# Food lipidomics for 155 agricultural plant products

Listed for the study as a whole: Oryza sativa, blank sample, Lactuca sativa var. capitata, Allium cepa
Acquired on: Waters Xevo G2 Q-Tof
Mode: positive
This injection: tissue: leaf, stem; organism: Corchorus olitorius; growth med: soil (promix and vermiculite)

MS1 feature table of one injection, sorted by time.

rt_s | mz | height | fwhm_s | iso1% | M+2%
613 | 1089.9196 | 3.9e2 | 3 | - | -
613 | 919.8427 | 1.1e3 | 6 | - | -
613 | 1050.9159 | 5.8e2 | 2 | - | -
613 | 908.8583 | 5.4e2 | 5 | 81 | -
613 | 199.1687 | 4.7e2 | 2 | - | -
613 | 950.9120 | 4.2e2 | 4 | - | -
613 | 697.4649 | 4.0e2 | 3 | - | -
613 | 1007.9240 | 3.6e2 | 3 | - | -
613 | 1076.9447 | 3.5e2 | 3 | - | -
613 | 231.2098 | 3.4e2 | 2 | - | -
614 | 857.7377 | 9.0e2 | 2 | - | -
614 | 887.8202 | 7.7e2 | 2 | - | -
614 | 167.0356 | 4.9e2 | 2 | - | -
614 | 450.3529 | 4.6e2 | 3 | - | -
614 | 938.8463 | 3.9e2 | 4 | - | -
614 | 170.1177 | 3.7e2 | 2 | - | -
614 | 1018.9370 | 5.0e2 | 1 | - | -
614 | 664.5852 | 4.6e2 | 2 | - | -
614 | 408.3665 | 3.4e2 | 2 | - | -
614 | 937.8892 | 1.1e3 | 3 | - | -
614 | 183.1450 | 6.4e2 | 3 | - | -
614 | 338.3380 | 4.0e2 | 2 | - | -
615 | 121.1236 | 3.6e2 | 2 | - | -
615 | 112.1112 | 5.6e2 | 4 | - | -
615 | 872.5716 | 5.4e2 | 4 | - | -
615 | 1090.9364 | 4.5e2 | 7 | 76 | -
615 | 689.4899 | 4.5e2 | 1 | - | -
615 | 782.5616 | 4.4e2 | 2 | - | -
615 | 909.8451 | 3.8e2 | 5 | - | -
615 | 1051.9193 | 3.7e2 | 2 | - | -
615 | 714.5053 | 9.0e2 | 9 | - | -
615 | 893.5482 | 8.9e2 | 6 | 48 | -
615 | 1004.9022 | 5.5e2 | 4 | - | -
615 | 691.5072 | 4.2e2 | 3 | - | -
615 | 279.1559 | 4.2e2 | 1 | - | -
615 | 908.8446 | 3.9e2 | 2 | - | -
615 | 207.1639 | 4.4e2 | 5 | - | -
616 | 695.4561 | 6.4e2 | 2 | - | -
616 | 139.1184 | 4.0e2 | 2 | - | -
616 | 129.0998 | 4.0e2 | 1 | - | -
616 | 188.9520 | 7.1e2 | 1 | - | -
616 | 893.5313 | 4.8e2 | 3 | - | -
616 | 690.5020 | 1.4e3 | 5 | - | -
616 | 1049.9091 | 1.3e3 | 8 | - | -
616 | 190.9580 | 9.5e2 | 15 | - | -
616 | 909.8657 | 4.5e2 | 2 | 85 | -
616 | 716.7288 | 3.6e2 | 3 | - | -
616 | 951.8310 | 3.4e2 | 2 | - | -
617 | 1049.8957 | 1.1e3 | 3 | - | -
617 | 871.5781 | 1.1e3 | 12 | - | -
617 | 962.8973 | 4.8e2 | 7 | - | -
617 | 251.1790 | 3.6e2 | 2 | - | -
617 | 718.5274 | 3.5e2 | 3 | - | -
617 | 714.5159 | 9.1e2 | 6 | - | -
617 | 142.1241 | 4.8e2 | 4 | - | -
617 | 938.8693 | 3.8e2 | 2 | - | -
617 | 128.1044 | 1.0e3 | 2 | - | -
617 | 149.0215 | 7.0e2 | 2 | - | -
617 | 156.1386 | 4.4e2 | 2 | - | -
617 | 188.9616 | 6.5e2 | 3 | - | -
617 | 886.8304 | 6.1e2 | 2 | - | -
617 | 712.4925 | 5.3e2 | 7 | - | -
617 | 427.3763 | 3.9e2 | 2 | - | -
617 | 170.1564 | 3.5e2 | 2 | - | -
618 | 758.5552 | 5.5e2 | 1 | - | -
618 | 934.8624 | 5.2e2 | 3 | 91 | -
618 | 895.5377 | 3.6e2 | 1 | - | -
618 | 1050.9260 | 5.3e2 | 2 | - | -
618 | 988.9082 | 5.2e2 | 4 | - | -
618 | 171.1509 | 4.9e2 | 5 | - | -
618 | 301.2088 | 4.7e2 | 2 | - | -
618 | 125.1063 | 4.0e2 | 2 | - | -
619 | 129.1015 | 4.2e2 | 2 | - | -
619 | 950.8389 | 3.5e2 | 3 | - | -
619 | 183.1496 | 6.8e2 | 5 | - | -
619 | 171.1381 | 4.2e2 | 3 | - | -
619 | 151.1251 | 6.4e2 | 6 | - | -
619 | 934.8748 | 6.2e2 | 2 | - | -
619 | 692.5155 | 4.4e2 | 8 | - | -
619 | 128.1074 | 9.5e2 | 10 | - | -
619 | 692.5298 | 6.3e2 | 1 | - | -
620 | 170.1268 | 1.1e3 | 4 | - | -
620 | 756.5569 | 4.4e2 | 3 | - | -
620 | 537.4339 | 5.1e2 | 4 | - | -
620 | 895.5410 | 4.2e2 | 3 | - | -
620 | 794.7778 | 3.8e2 | 3 | - | -
620 | 139.1176 | 4.3e2 | 2 | - | -
620 | 1050.9020 | 3.5e2 | 3 | - | -
620 | 338.3422 | 3.5e2 | 4 | - | -
620 | 691.5132 | 5.9e2 | 2 | - | -
621 | 536.4352 | 8.4e2 | 7 | - | -
621 | 156.1381 | 7.3e2 | 2 | - | -
621 | 935.8948 | 3.4e2 | 8 | - | -
621 | 758.5726 | 5.4e2 | 4 | - | -
621 | 392.2868 | 5.0e2 | 10 | - | -
621 | 301.2145 | 4.3e2 | 8 | - | -
621 | 694.4537 | 4.5e2 | 1 | - | -
621 | 338.3363 | 4.0e2 | 3 | - | -
621 | 713.4842 | 3.5e2 | 3 | - | -
621 | 536.4484 | 5.1e2 | 3 | - | -
621 | 427.3771 | 5.0e2 | 4 | - | -
621 | 129.1006 | 4.6e2 | 3 | - | -
621 | 695.4635 | 3.6e2 | 3 | - | -
622 | 716.4982 | 4.2e2 | 1 | - | -
622 | 695.4843 | 4.1e2 | 3 | - | -
622 | 183.1478 | 6.8e2 | 2 | - | -
622 | 128.1133 | 4.1e2 | 2 | - | -
622 | 199.1721 | 3.8e2 | 3 | - | -
623 | 936.8674 | 4.4e2 | 2 | - | -
623 | 155.1203 | 4.1e2 | 3 | - | -
623 | 758.5573 | 4.0e2 | 4 | - | -
623 | 1286.0842 | 3.5e2 | 3 | - | -
623 | 125.1075 | 7.5e2 | 1 | - | -
623 | 893.5540 | 5.4e2 | 2 | - | -
623 | 712.4874 | 5.1e2 | 5 | - | -
624 | 714.5082 | 1.2e3 | 7 | 29 | -
624 | 427.3743 | 7.6e2 | 2 | - | -
624 | 188.9609 | 7.3e2 | 2 | - | -
624 | 716.5244 | 6.0e2 | 6 | 57 | -
624 | 450.3549 | 3.9e2 | 8 | - | -
624 | 149.0246 | 1.1e3 | 7 | - | -
624 | 872.5885 | 6.7e2 | 5 | - | -
624 | 719.4439 | 4.2e2 | 2 | - | -
624 | 170.1539 | 4.2e2 | 1 | - | -
624 | 717.4305 | 3.6e2 | 3 | - | -
624 | 693.4542 | 3.4e2 | 3 | - | -
624 | 712.4736 | 5.2e2 | 3 | - | -
624 | 392.2871 | 5.2e2 | 2 | - | -
625 | 961.8982 | 7.7e2 | 6 | 42 | -
625 | 536.4302 | 7.6e2 | 5 | - | -
625 | 158.1543 | 4.0e2 | 2 | - | -
625 | 171.1413 | 3.7e2 | 3 | - | -
625 | 170.1298 | 1.6e3 | 12 | - | -
625 | 960.8704 | 5.6e2 | 2 | - | -
625 | 758.5454 | 4.1e2 | 3 | - | -
625 | 165.1406 | 3.6e2 | 2 | - | -
626 | 960.9096 | 1.1e3 | 2 | - | -
626 | 190.9615 | 9.8e2 | 1 | - | -
626 | 151.1210 | 5.9e2 | 2 | - | -
626 | 167.0347 | 4.5e2 | 2 | - | -
626 | 1002.9418 | 4.3e2 | 3 | - | -
626 | 988.9205 | 5.3e2 | 2 | - | -
626 | 922.8812 | 4.5e2 | 1 | - | -
626 | 128.1074 | 1.0e3 | 5 | - | -
626 | 1287.0681 | 5.4e2 | 2 | - | -
626 | 928.8867 | 4.6e2 | 3 | 54 | -
627 | 137.1072 | 6.4e2 | 2 | - | -
627 | 183.1496 | 7.2e2 | 3 | - | -
627 | 857.7387 | 6.8e2 | 14 | - | -
627 | 960.8924 | 1.3e3 | 7 | - | -
627 | 968.9067 | 4.5e2 | 5 | - | -
627 | 893.5555 | 4.0e2 | 2 | - | -
627 | 908.5346 | 3.8e2 | 1 | - | -
627 | 927.8558 | 1.0e3 | 2 | - | -
627 | 188.9596 | 6.8e2 | 3 | - | -
627 | 688.4856 | 6.4e2 | 4 | - | -
627 | 392.2912 | 5.3e2 | 2 | - | -
628 | 926.8664 | 1.3e3 | 4 | - | -
628 | 147.9320 | 1.2e3 | 11 | - | -
628 | 155.1181 | 5.4e2 | 4 | - | -
628 | 717.5289 | 3.4e2 | 2 | - | -
628 | 977.7072 | 3.4e2 | 3 | - | -
628 | 922.8756 | 4.5e2 | 2 | - | -
628 | 112.1109 | 3.8e2 | 7 | - | -
628 | 893.5288 | 1.1e3 | 4 | - | -
628 | 139.1246 | 6.9e2 | 8 | - | -
628 | 923.8984 | 6.3e2 | 3 | - | -
628 | 914.8561 | 4.5e2 | 3 | - | -
628 | 691.5103 | 6.1e2 | 7 | - | -
628 | 758.5735 | 6.0e2 | 2 | - | -
628 | 712.4987 | 4.3e2 | 2 | - | -
629 | 128.1095 | 7.9e2 | 2 | - | -
629 | 986.9144 | 5.9e2 | 2 | - | -
629 | 712.4765 | 3.9e2 | 2 | - | -
629 | 537.4422 | 3.9e2 | 7 | - | -
629 | 871.5721 | 1.1e3 | 3 | - | -
629 | 927.8700 | 1.0e3 | 3 | 72 | -
629 | 158.1543 | 4.2e2 | 3 | - | -
629 | 688.4975 | 6.8e2 | 3 | - | -
629 | 142.1232 | 6.3e2 | 2 | - | -
629 | 199.1677 | 5.1e2 | 5 | - | -
629 | 692.5040 | 3.7e2 | 6 | - | -
630 | 716.5214 | 8.1e2 | 2 | - | -
630 | 894.5495 | 4.8e2 | 2 | - | -
630 | 953.8763 | 3.6e2 | 3 | - | -
630 | 887.8408 | 1.1e3 | 6 | - | -
630 | 114.0919 | 8.9e2 | 9 | - | -
630 | 688.4828 | 8.2e2 | 2 | - | -
631 | 712.4858 | 8.4e2 | 2 | - | -
631 | 450.3545 | 4.0e2 | 1 | - | -
631 | 111.0898 | 1.2e3 | 2 | - | -
631 | 137.1104 | 3.6e2 | 2 | - | -
631 | 149.9321 | 1.4e3 | 8 | - | -
631 | 128.1074 | 1.1e3 | 4 | - | -
631 | 693.4445 | 3.8e2 | 3 | - | -
632 | 111.0961 | 7.9e2 | 2 | - | -
632 | 695.4620 | 6.7e2 | 3 | - | -
632 | 872.5955 | 6.1e2 | 6 | - | -
632 | 151.1224 | 6.9e2 | 3 | - | -
632 | 714.5000 | 1.0e3 | 3 | - | -
632 | 893.5276 | 8.4e2 | 4 | - | -
632 | 872.5748 | 5.0e2 | 2 | - | -
632 | 129.1051 | 5.0e2 | 11 | - | -
632 | 858.7603 | 4.0e2 | 2 | - | -
632 | 338.3457 | 3.5e2 | 2 | - | -
633 | 691.5096 | 5.1e2 | 3 | - | -
633 | 156.1377 | 3.7e2 | 5 | - | -
633 | 190.9588 | 7.6e2 | 5 | - | -
633 | 155.1182 | 5.8e2 | 3 | - | -
633 | 149.0220 | 1.5e3 | 4 | - | -
633 | 857.7581 | 5.7e2 | 4 | - | -
633 | 758.5718 | 5.5e2 | 2 | - | -
633 | 125.1083 | 4.3e2 | 3 | - | -
634 | 894.5275 | 8.4e2 | 3 | - | -
634 | 427.3622 | 6.1e2 | 2 | - | -
634 | 980.8904 | 7.8e2 | 3 | - | -
634 | 717.5274 | 6.6e2 | 3 | - | -
634 | 170.1556 | 4.0e2 | 9 | - | -
634 | 1020.9546 | 3.7e2 | 3 | - | -
634 | 190.9564 | 8.7e2 | 2 | - | -
634 | 690.4839 | 6.6e2 | 3 | - | -
634 | 690.5063 | 1.3e3 | 11 | - | -
634 | 183.1419 | 3.7e2 | 2 | - | -
634 | 872.5600 | 3.5e2 | 2 | - | -
635 | 922.8771 | 6.6e2 | 3 | - | -
635 | 714.4971 | 8.7e2 | 2 | - | -
635 | 147.9370 | 4.3e2 | 2 | - | -
635 | 873.6081 | 3.6e2 | 3 | - | -
635 | 169.1341 | 1.6e3 | 3 | - | -
635 | 872.5793 | 6.8e2 | 1 | - | -
635 | 125.1041 | 5.9e2 | 2 | - | -
635 | 237.1722 | 5.1e2 | 2 | - | -
635 | 1006.9240 | 6.1e2 | 2 | - | -
635 | 783.7800 | 5.8e2 | 2 | - | -
635 | 279.1576 | 5.4e2 | 2 | - | -
635 | 536.4464 | 5.0e2 | 6 | - | -
635 | 1068.7514 | 3.9e2 | 1 | - | -
636 | 688.4823 | 7.0e2 | 5 | - | -
636 | 155.1149 | 4.5e2 | 3 | - | -
636 | 536.4345 | 8.3e2 | 3 | - | -
636 | 1021.9504 | 5.8e2 | 4 | - | -
636 | 301.2163 | 5.4e2 | 10 | - | -
636 | 715.5171 | 3.7e2 | 5 | - | -
636 | 188.9595 | 9.9e2 | 3 | - | -
636 | 688.4977 | 8.1e2 | 7 | - | -
636 | 207.1600 | 3.8e2 | 2 | - | -
636 | 129.1069 | 3.6e2 | 2 | - | -
636 | 718.5327 | 6.8e2 | 2 | - | -
636 | 171.1560 | 6.1e2 | 2 | - | -
636 | 241.1956 | 3.8e2 | 2 | - | -
637 | 170.1264 | 1.1e3 | 3 | - | -
637 | 111.0923 | 1.1e3 | 10 | - | -
637 | 147.9318 | 1.0e3 | 8 | - | -
637 | 980.8960 | 9.0e2 | 2 | - | -
637 | 1020.9211 | 6.5e2 | 3 | - | -
637 | 156.1368 | 4.5e2 | 1 | - | -
637 | 718.7471 | 3.6e2 | 3 | - | -
637 | 714.5032 | 7.3e2 | 1 | - | -
637 | 716.5207 | 6.1e2 | 4 | - | -
637 | 894.5585 | 6.1e2 | 3 | - | -
637 | 170.1302 | 1.5e3 | 21 | - | -
637 | 871.5802 | 9.9e2 | 4 | - | -
637 | 872.5705 | 6.6e2 | 3 | - | -
637 | 392.2921 | 4.5e2 | 2 | - | -
637 | 158.1522 | 3.4e2 | 2 | - | -
638 | 756.5647 | 4.0e2 | 1 | - | -
638 | 673.4891 | 5.4e2 | 2 | - | -
638 | 1008.9540 | 5.4e2 | 3 | - | -
638 | 968.9320 | 5.2e2 | 2 | - | -
638 | 948.8770 | 3.6e2 | 4 | - | -
638 | 871.5683 | 1.1e3 | 6 | - | -
638 | 712.4917 | 5.0e2 | 5 | - | -
639 | 142.1232 | 6.9e2 | 2 | - | -
639 | 151.1217 | 5.0e2 | 2 | - | -
639 | 760.5890 | 3.7e2 | 2 | - | -
639 | 183.1496 | 8.6e2 | 14 | - | -
639 | 980.9195 | 5.0e2 | 2 | - | -
639 | 450.3510 | 4.5e2 | 2 | - | -
639 | 1007.9284 | 8.0e2 | 4 | - | -
639 | 691.5066 | 5.0e2 | 1 | - | -
639 | 156.1400 | 5.0e2 | 2 | - | -
639 | 206.1530 | 4.4e2 | 1 | - | -
639 | 969.8990 | 3.7e2 | 1 | - | -
640 | 695.4584 | 6.4e2 | 1 | - | -
640 | 1009.9328 | 4.0e2 | 3 | - | -
640 | 710.4687 | 3.6e2 | 3 | - | -
640 | 199.1730 | 4.5e2 | 6 | - | -
640 | 979.9138 | 7.8e2 | 2 | - | -
640 | 155.1212 | 6.6e2 | 1 | - | -
640 | 190.9550 | 5.1e2 | 2 | - | -
640 | 980.9017 | 4.5e2 | 2 | - | -
640 | 427.3703 | 7.0e2 | 2 | - | -
641 | 936.9042 | 6.0e2 | 2 | - | -
641 | 691.5270 | 4.3e2 | 2 | - | -
641 | 719.4603 | 3.8e2 | 1 | - | -
641 | 1057.7779 | 3.4e2 | 2 | - | -
641 | 873.5727 | 4.6e2 | 1 | - | -
641 | 688.4882 | 7.3e2 | 3 | 64 | -
641 | 338.3399 | 5.3e2 | 2 | - | -
641 | 954.9232 | 4.7e2 | 2 | - | -
641 | 279.1565 | 3.8e2 | 2 | - | -
641 | 171.1480 | 3.8e2 | 2 | - | -
642 | 912.8695 | 1.4e3 | 5 | 64 | -
642 | 714.5126 | 8.1e2 | 1 | - | -
642 | 872.5763 | 6.3e2 | 2 | - | -
642 | 392.2881 | 5.2e2 | 2 | - | -
642 | 279.1615 | 5.9e2 | 2 | - | -
642 | 1007.9467 | 4.7e2 | 2 | - | -
642 | 147.9276 | 1.2e3 | 1 | - | -
642 | 964.9215 | 6.2e2 | 3 | - | -
643 | 893.5417 | 7.9e2 | 2 | - | -
643 | 954.9137 | 5.8e2 | 2 | - | -
643 | 1008.9286 | 4.2e2 | 1 | - | -
643 | 575.4899 | 3.8e2 | 3 | - | -
643 | 111.0968 | 3.6e2 | 2 | - | -
643 | 158.1546 | 3.5e2 | 5 | - | -
643 | 712.5112 | 3.6e2 | 2 | - | -
643 | 913.8735 | 7.0e2 | 4 | - | -
643 | 207.1597 | 4.9e2 | 6 | - | -
644 | 301.2250 | 4.9e2 | 3 | - | -
644 | 450.3442 | 4.9e2 | 2 | - | -
644 | 716.5083 | 1.0e3 | 2 | - | -
644 | 129.1024 | 8.2e2 | 3 | - | -
644 | 1006.9422 | 4.4e2 | 2 | - | -
644 | 1129.0730 | 4.2e2 | 3 | 45 | -
645 | 129.1060 | 4.3e2 | 3 | - | -
645 | 155.1198 | 7.2e2 | 4 | - | -
645 | 718.5310 | 3.9e2 | 5 | - | -
645 | 167.0345 | 3.8e2 | 10 | - | -
645 | 714.5100 | 9.3e2 | 2 | 58 | -
645 | 427.3760 | 6.2e2 | 2 | - | -
645 | 1217.9316 | 4.0e2 | 5 | - | -
645 | 207.1555 | 3.9e2 | 4 | - | -
645 | 338.3424 | 5.3e2 | 2 | - | -
646 | 936.8897 | 5.0e2 | 4 | - | -
646 | 689.4913 | 3.7e2 | 4 | - | -
646 | 147.9324 | 1.2e3 | 4 | - | -
646 | 128.1096 | 9.7e2 | 3 | - | -
646 | 688.4970 | 6.5e2 | 5 | - | -
646 | 301.2142 | 5.4e2 | 2 | - | -
646 | 1215.9237 | 4.8e2 | 3 | 59 | -
646 | 156.1375 | 3.8e2 | 3 | - | -
646 | 149.0244 | 9.5e2 | 8 | - | -
646 | 450.3533 | 3.8e2 | 3 | - | -
647 | 871.5607 | 8.2e2 | 5 | - | -
647 | 427.3823 | 5.3e2 | 2 | - | -
647 | 714.4813 | 5.2e2 | 2 | - | -
647 | 688.4879 | 6.3e2 | 2 | - | -
647 | 695.4657 | 4.5e2 | 2 | - | -
647 | 962.9059 | 3.9e2 | 1 | 88 | -
647 | 719.4583 | 3.5e2 | 3 | - | -
647 | 183.1487 | 7.4e2 | 5 | - | -
648 | 125.1081 | 7.2e2 | 5 | - | -
648 | 151.1231 | 6.7e2 | 6 | - | -
648 | 171.1519 | 6.0e2 | 6 | - | -
648 | 756.5638 | 5.4e2 | 1 | - | -
648 | 392.2854 | 5.4e2 | 6 | - | -
648 | 279.1599 | 4.6e2 | 3 | - | -
648 | 427.3903 | 3.5e2 | 2 | - | -
648 | 690.5032 | 1.2e3 | 19 | - | -
648 | 1128.0683 | 8.1e2 | 3 | - | -
648 | 170.1583 | 4.3e2 | 4 | - | -
649 | 125.1123 | 5.9e2 | 2 | - | -
649 | 962.9051 | 5.3e2 | 2 | - | -
649 | 338.3431 | 4.7e2 | 1 | - | -
649 | 139.1254 | 4.5e2 | 2 | - | -
649 | 190.9574 | 7.6e2 | 2 | - | -
649 | 758.5537 | 4.2e2 | 1 | - | -
649 | 690.4896 | 8.3e2 | 2 | - | -
649 | 149.9352 | 6.7e2 | 2 | - | -
649 | 151.1185 | 4.6e2 | 3 | - | -
650 | 392.2752 | 7.1e2 | 2 | - | -
650 | 1016.9332 | 6.6e2 | 2 | - | -
650 | 137.1084 | 4.7e2 | 2 | - | -
650 | 301.2219 | 4.3e2 | 2 | - | -
650 | 690.5189 | 7.2e2 | 3 | - | -
650 | 695.4562 | 7.2e2 | 2 | 21 | -
650 | 450.3551 | 5.4e2 | 2 | - | -
650 | 692.5089 | 3.5e2 | 5 | - | -
650 | 714.4983 | 8.6e2 | 3 | 55 | -
650 | 188.9587 | 7.7e2 | 10 | - | -
650 | 716.5301 | 3.8e2 | 2 | - | -
651 | 392.2958 | 3.4e2 | 3 | - | -
651 | 712.4873 | 7.8e2 | 5 | - | -
651 | 717.5183 | 4.0e2 | 2 | - | -
651 | 938.8729 | 3.4e2 | 2 | - | -
651 | 183.1510 | 7.9e2 | 9 | - | -
651 | 207.1597 | 4.3e2 | 4 | - | -
652 | 691.5023 | 6.2e2 | 1 | - | -
652 | 169.1341 | 1.6e3 | 30 | - | -
652 | 689.4895 | 7.1e2 | 2 | - | -
652 | 537.4444 | 4.0e2 | 1 | - | -
653 | 125.1094 | 5.5e2 | 4 | - | -
653 | 688.4851 | 9.8e2 | 6 | - | -
653 | 938.8826 | 5.9e2 | 2 | - | -
653 | 536.4482 | 4.6e2 | 2 | - | -
653 | 137.1039 | 4.2e2 | 1 | - | -
653 | 1086.9590 | 1.1e3 | 1 | - | -
653 | 149.0266 | 9.3e2 | 4 | - | -
654 | 691.5163 | 4.6e2 | 2 | - | -
